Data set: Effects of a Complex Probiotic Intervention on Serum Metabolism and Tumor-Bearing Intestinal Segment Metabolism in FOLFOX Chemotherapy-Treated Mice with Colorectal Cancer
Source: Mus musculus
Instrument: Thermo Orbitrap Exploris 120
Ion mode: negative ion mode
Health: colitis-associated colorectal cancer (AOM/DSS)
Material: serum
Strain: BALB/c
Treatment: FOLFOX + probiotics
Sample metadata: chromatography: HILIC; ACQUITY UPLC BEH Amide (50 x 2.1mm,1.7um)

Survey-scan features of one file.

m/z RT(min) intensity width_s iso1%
295.263 2.88 3.7e4 6 -
338.011 2.89 8.1e5 7 11
281.995 2.89 5.8e5 6 -
291.042 2.89 3.1e5 3 -
280.989 2.89 1.7e5 6 -
169.061 2.89 1.5e5 5 -
271.154 2.89 1.3e5 3 -
541.071 2.89 1.1e5 3 -
326.994 2.89 9.7e4 5 -
1080.589 2.89 9.3e4 4 -
666.085 2.89 8.5e4 3 -
85.029 2.89 7.8e4 8 -
1136.612 2.89 7.7e4 4 93
316.033 2.89 7.6e4 5 -
307.263 2.89 6.3e4 36 -
1199.117 2.89 6.1e4 4 83
1143.600 2.89 4.4e4 4 -
188.055 2.89 4.3e4 12 -
136.891 2.89 4.1e4 5 -
390.293 2.89 3.5e4 51 -
346.080 2.89 3.5e4 9 -
278.219 2.89 3.4e4 21 -
185.117 2.89 3.0e4 17 -
166.028 2.91 4.7e5 3 -
181.028 2.91 3.4e5 3 -
304.121 2.91 2.2e5 4 -
71.013 2.91 1.7e5 7 -
211.038 2.91 1.4e5 3 -
173.081 2.91 7.7e4 3 -
886.081 2.91 6.6e4 4 -
163.024 2.91 5.5e4 10 -
255.249 2.91 5.2e4 54 -
403.101 2.92 2.0e6 9 15
242.051 2.92 1.9e6 3 7
179.055 2.92 1.5e6 3 6
144.029 2.92 1.3e6 9 -
366.107 2.92 1.2e6 3 -
161.045 2.92 9.0e5 49 6
303.232 2.92 9.0e5 63 -
304.069 2.92 7.5e5 4 8
332.078 2.92 5.8e5 3 11
379.067 2.92 4.1e5 3 12
119.975 2.92 4.0e5 5 -
113.024 2.92 3.8e5 10 -
771.059 2.92 3.8e5 7 -
896.072 2.92 3.2e5 3 -
128.035 2.92 3.2e5 5 -
427.125 2.92 2.9e5 3 -
119.034 2.92 2.8e5 8 -
787.031 2.92 2.8e5 6 -
364.090 2.92 2.5e5 4 -
662.016 2.92 2.4e5 7 -
116.035 2.92 2.3e5 3 -
326.107 2.92 2.3e5 3 -
191.019 2.92 2.2e5 11 -
357.109 2.92 2.2e5 3 -
239.076 2.92 2.1e5 4 -
143.034 2.92 2.1e5 4 -
217.029 2.92 1.9e5 3 -
331.082 2.92 1.6e5 3 -
131.034 2.92 1.6e5 12 -
305.247 2.92 1.4e5 56 31
278.980 2.92 1.3e5 7 -
324.092 2.92 1.1e5 3 -
378.071 2.92 1.0e5 3 -
112.988 2.92 1.0e5 6 -
267.232 2.92 9.1e4 59 -
426.128 2.92 8.4e4 8 -
74.024 2.92 8.3e4 3 -
220.995 2.92 8.2e4 25 -
103.003 2.92 8.2e4 11 -
351.096 2.92 7.3e4 7 -
122.975 2.92 7.0e4 6 -
206.030 2.92 5.6e4 9 -
537.232 2.92 5.6e4 3 -
398.031 2.92 5.4e4 4 -
301.216 2.92 4.5e4 26 -
257.938 2.92 4.0e4 11 -
200.985 2.92 3.8e4 5 -
146.024 2.92 3.4e4 7 -
215.032 2.93 5.8e5 3 -
521.032 2.93 4.4e5 7 -
411.981 2.93 3.0e5 7 -
537.004 2.93 3.0e5 7 -
646.046 2.93 3.0e5 7 22
302.071 2.93 2.3e5 6 -
809.012 2.93 1.6e5 3 -
155.001 2.93 1.5e5 45 -
934.026 2.93 1.3e5 3 -
365.088 2.93 1.2e5 3 -
793.040 2.93 1.2e5 3 -
918.055 2.93 8.5e4 3 -
523.027 2.93 8.5e4 5 -
539.001 2.93 7.4e4 7 -
361.006 2.93 6.6e4 3 -
105.019 2.93 6.4e4 8 -
185.056 2.93 5.6e4 11 -
219.006 2.93 3.8e4 6 -
437.289 2.93 3.7e4 20 -
163.999 2.93 3.1e4 8 -
271.003 2.94 1.4e6 9 4
286.976 2.94 4.4e5 10 -
558.984 2.94 2.4e5 4 -
543.016 2.94 1.6e5 3 -
269.138 2.94 1.5e5 3 -
396.004 2.94 1.4e5 3 -
683.999 2.94 1.2e5 3 -
705.978 2.94 1.1e5 3 -
668.028 2.94 1.0e5 3 -
225.112 2.94 9.0e4 5 -
830.994 2.94 9.0e4 3 -
574.955 2.94 8.9e4 3 -
846.964 2.94 6.2e4 3 -
255.214 2.94 4.3e4 6 -
385.084 2.94 4.2e4 3 -
449.947 2.94 3.3e4 3 -
208.984 2.95 1.2e6 3 -
308.097 2.95 7.3e5 3 13
182.031 2.95 5.3e5 7 5
407.129 2.95 4.9e5 3 18
209.948 2.95 2.8e5 3 -
261.027 2.95 2.4e5 3 -
417.999 2.95 2.2e5 3 -
146.082 2.95 1.5e5 8 -
433.973 2.95 1.4e5 3 -
580.969 2.95 1.4e5 3 -
320.061 2.95 1.3e5 3 -
391.134 2.95 9.6e4 3 -
125.900 2.95 9.6e4 7 -
302.050 2.95 8.8e4 3 -
291.025 2.95 7.6e4 3 -
226.995 2.95 6.8e4 4 -
139.025 2.95 6.2e4 6 -
142.998 2.95 5.2e4 4 -
309.056 2.95 3.9e4 4 -
182.988 2.95 3.0e4 6 -
418.324 2.95 2.9e4 5 -
325.087 2.96 7.5e5 5 12
217.082 2.96 6.4e5 3 -
254.014 2.96 4.6e5 5 -
213.012 2.96 4.4e5 3 -
102.056 2.96 3.8e5 4 -
274.060 2.96 2.8e5 3 -
229.007 2.96 1.7e5 3 -
291.005 2.96 1.1e5 3 -
236.004 2.96 1.1e5 5 -
258.082 2.96 9.0e4 3 -
425.122 2.96 7.6e4 3 -
398.122 2.96 7.4e4 3 -
437.073 2.96 7.4e4 5 -
117.068 2.96 6.0e4 3 -
173.008 2.96 5.4e4 15 -
330.030 2.96 5.4e4 3 -
284.061 2.96 5.3e4 4 -
402.087 2.96 4.7e4 3 -
443.114 2.96 4.3e4 3 -
885.546 2.96 4.1e4 5 -
339.067 2.96 4.1e4 3 -
283.077 2.96 4.0e4 3 -
260.022 2.97 5.3e5 3 -
314.063 2.97 4.8e5 6 -
192.033 2.97 3.6e5 4 -
316.060 2.97 1.6e5 5 -
378.240 2.97 1.5e5 13 19
342.129 2.97 1.0e5 3 -
202.071 2.97 9.6e4 12 -
172.061 2.97 8.8e4 13 -
153.030 2.97 6.4e4 3 -
236.051 2.97 4.6e4 3 -
248.972 2.97 3.4e4 5 -
186.076 2.97 3.3e4 5 -
199.037 2.99 1.3e6 3 -
766.925 2.99 9.8e5 3 78
736.914 2.99 8.7e5 3 76
735.907 2.99 5.6e5 3 64
765.917 2.99 5.3e5 3 79
224.958 2.99 3.0e5 3 -
215.128 2.99 1.1e5 3 -
752.907 2.99 8.7e4 3 -
259.056 2.99 7.6e4 3 -
297.978 2.99 6.9e4 3 -
160.061 2.99 5.7e4 4 -
158.045 2.99 5.0e4 6 -
162.939 3.00 4.7e5 3 -
380.256 3.00 9.8e4 13 -
172.957 3.00 4.4e4 3 -
299.258 3.00 3.5e4 7 -
180.066 3.01 6.0e5 3 -
528.277 3.01 4.5e5 3 -
135.029 3.01 3.5e5 8 -
296.134 3.01 1.1e5 5 -
154.036 3.01 6.9e4 3 -
271.105 3.02 1.5e6 3 9
260.076 3.02 1.0e6 5 12
244.058 3.02 9.4e5 4 -
226.082 3.02 5.1e5 10 10
217.022 3.02 4.4e5 3 -
119.016 3.02 4.3e5 5 -
198.074 3.02 3.2e5 4 -
223.081 3.02 3.1e5 3 -
253.092 3.02 2.8e5 3 -
221.066 3.02 2.7e5 16 -
129.019 3.02 2.6e5 6 -
262.092 3.02 2.5e5 5 -
244.082 3.02 2.3e5 5 -
218.021 3.02 2.1e5 3 -
179.037 3.02 2.0e5 5 -
189.975 3.02 2.0e5 6 -
239.076 3.02 2.0e5 4 -
140.034 3.02 1.8e5 5 -
279.041 3.02 1.8e5 3 -
303.077 3.02 1.4e5 5 -
181.071 3.02 1.4e5 5 -
265.074 3.02 1.3e5 5 -
200.032 3.02 1.3e5 3 -
235.120 3.02 1.3e5 6 -
352.211 3.02 1.2e5 5 -
99.008 3.02 1.2e5 5 -
465.967 3.02 1.1e5 4 -
177.040 3.02 9.9e4 11 -
467.059 3.02 9.8e4 3 -
159.029 3.02 8.9e4 6 -
743.865 3.02 7.7e4 5 -
285.121 3.02 7.6e4 3 -
207.050 3.02 7.5e4 5 -
184.061 3.02 6.8e4 7 -
294.178 3.02 6.4e4 11 -
110.024 3.02 5.7e4 8 -
144.066 3.02 5.4e4 9 -
154.061 3.02 4.4e4 8 -
187.000 3.03 1.9e6 3 -
410.001 3.03 1.1e6 3 17
507.978 3.03 1.0e6 3 17
142.974 3.03 6.4e5 4 -
605.956 3.03 5.6e5 3 -
221.983 3.03 4.1e5 4 -
246.020 3.03 3.6e5 3 -
312.024 3.03 3.6e5 3 -
228.063 3.03 2.9e5 3 -
353.208 3.03 2.4e5 5 18
412.955 3.03 2.2e5 5 -
630.900 3.03 2.1e5 3 -
314.979 3.03 2.0e5 6 -
210.087 3.03 2.0e5 3 -
275.053 3.03 1.6e5 3 -
984.715 3.03 1.5e5 3 -
742.774 3.03 1.3e5 5 -
188.999 3.03 1.3e5 3 -
608.908 3.03 1.2e5 3 -
221.154 3.03 1.1e5 6 -
379.224 3.03 1.1e5 5 -
494.954 3.03 1.1e5 3 -
173.056 3.03 1.1e5 5 -
854.736 3.03 1.0e5 3 -
515.913 3.03 9.9e4 3 -
904.719 3.03 9.9e4 3 73
417.937 3.03 9.8e4 3 -
756.759 3.03 9.4e4 3 -
299.001 3.03 9.3e4 5 -
267.089 3.03 9.0e4 4 -
199.000 3.03 8.8e4 3 -
338.967 3.03 8.7e4 3 -
210.961 3.03 8.0e4 3 -
672.793 3.03 7.9e4 4 -
954.704 3.03 7.6e4 3 -
495.303 3.03 6.8e4 3 -
768.812 3.03 6.1e4 3 -
103.956 3.03 5.8e4 4 -
572.858 3.03 5.5e4 11 -
151.073 3.03 5.3e4 3 -
672.832 3.03 4.7e4 5 -
468.922 3.03 3.5e4 6 -
310.933 3.04 1.8e6 4 7
686.808 3.04 1.7e6 4 19
588.832 3.04 1.3e6 4 13
784.785 3.04 1.2e6 3 24
744.850 3.04 1.2e6 3 -
505.962 3.04 9.3e5 3 -
392.878 3.04 9.2e5 5 9
407.985 3.04 8.1e5 3 -
746.850 3.04 7.3e5 3 -
490.855 3.04 7.1e5 5 12
604.863 3.04 6.9e5 3 15
882.761 3.04 6.5e5 3 23
269.089 3.04 6.3e5 4 -
434.946 3.04 6.3e5 3 -
114.980 3.04 5.8e5 4 -
159.965 3.04 5.8e5 4 -
454.916 3.04 5.5e5 3 -
603.939 3.04 4.9e5 3 -
552.896 3.04 4.4e5 3 -
336.969 3.04 4.3e5 3 -
532.923 3.04 3.9e5 3 -
980.737 3.04 3.4e5 3 -
158.969 3.04 3.4e5 5 -
436.905 3.04 3.0e5 3 -
982.731 3.04 2.9e5 3 -
226.048 3.04 2.7e5 3 -
480.931 3.04 2.7e5 3 -
128.071 3.04 2.5e5 3 -
137.996 3.04 2.5e5 4 -
338.928 3.04 2.4e5 3 -
356.939 3.04 2.3e5 3 -
510.932 3.04 2.3e5 4 -
310.008 3.04 2.2e5 3 -
607.955 3.04 2.2e5 3 -
534.881 3.04 2.2e5 3 -
382.954 3.04 2.0e5 3 -
452.900 3.04 1.9e5 4 -
714.894 3.04 1.9e5 2 -
238.993 3.04 1.9e5 4 -
267.074 3.04 1.9e5 3 -
690.808 3.04 1.8e5 3 -
75.008 3.04 1.8e5 5 -
453.895 3.04 1.7e5 3 -
212.956 3.04 1.7e5 5 -
391.151 3.04 1.7e5 4 -
840.751 3.04 1.5e5 4 -
510.882 3.04 1.5e5 3 -
201.016 3.04 1.4e5 3 -
436.944 3.04 1.4e5 3 -
377.209 3.04 1.4e5 4 -
287.050 3.04 1.3e5 3 -
855.731 3.04 1.3e5 3 63
736.793 3.04 1.3e5 3 -
551.873 3.04 1.2e5 3 -
534.921 3.04 1.2e5 3 -
463.952 3.04 1.2e5 3 -
381.239 3.04 1.2e5 5 -
592.830 3.04 1.2e5 3 -
97.977 3.04 1.2e5 3 -
552.872 3.04 1.1e5 4 -
355.917 3.04 1.1e5 3 -
196.058 3.04 1.0e5 4 -
842.751 3.04 1.0e5 3 -
242.006 3.04 1.0e5 3 -
903.725 3.04 9.8e4 3 -
262.048 3.04 9.7e4 3 -
237.924 3.04 9.6e4 5 -
707.773 3.04 9.4e4 3 -
202.938 3.04 9.4e4 3 -
824.720 3.04 8.9e4 5 -
132.946 3.04 8.8e4 4 -
1022.667 3.04 8.5e4 3 -
243.074 3.04 7.7e4 3 -
412.906 3.04 7.6e4 3 -
757.754 3.04 7.5e4 5 -
171.005 3.04 7.5e4 3 -
396.978 3.04 7.2e4 5 -
191.067 3.04 6.9e4 3 -
922.697 3.04 6.7e4 3 -
76.312 3.04 6.6e4 3 -
706.885 3.04 5.9e4 3 -
512.931 3.04 5.5e4 4 -
110.047 3.04 4.4e4 3 -
246.980 3.04 4.0e4 14 -
191.055 3.04 3.8e4 6 -
294.902 3.05 7.4e5 5 6
242.042 3.05 3.6e5 3 -
87.008 3.05 3.3e5 5 -
215.007 3.05 2.6e5 3 -
249.024 3.05 2.4e5 4 -
648.848 3.05 2.3e5 5 33
209.066 3.05 2.2e5 3 -
684.883 3.05 1.8e5 3 -
172.985 3.05 1.7e5 4 -
147.946 3.05 1.1e5 5 -
670.834 3.05 1.0e5 5 -
171.026 3.05 8.4e4 4 -
251.994 3.05 7.7e4 3 -
197.092 3.05 7.5e4 3 -
170.045 3.05 7.2e4 5 -
826.715 3.05 6.6e4 4 -
149.944 3.05 5.9e4 5 -
223.027 3.05 5.2e4 6 -
111.031 3.05 4.8e4 5 -
217.011 3.07 3.7e5 3 -
283.067 3.07 1.6e5 3 -
149.045 3.07 1.5e5 6 -
644.798 3.07 1.2e5 6 -
147.066 3.07 1.2e5 2 -
147.029 3.07 1.1e5 5 -
134.047 3.07 6.9e4 5 -
190.035 3.07 6.9e4 6 -
189.066 3.07 6.4e4 7 -
726.744 3.07 6.1e4 8 -
787.766 3.07 5.8e4 5 -
591.807 3.07 4.2e4 10 -
119.034 3.08 1.2e6 3 -
219.985 3.08 3.2e5 2 -
363.073 3.08 2.1e5 10 -
350.868 3.08 1.7e5 9 -
199.968 3.08 1.2e5 6 -
546.821 3.08 1.1e5 9 -
628.767 3.08 5.9e4 5 -
87.020 3.08 5.0e4 3 -
548.820 3.08 4.9e4 8 -
248.972 3.08 3.4e4 12 -
395.853 3.08 3.1e4 7 -
419.062 3.09 1.9e5 4 -
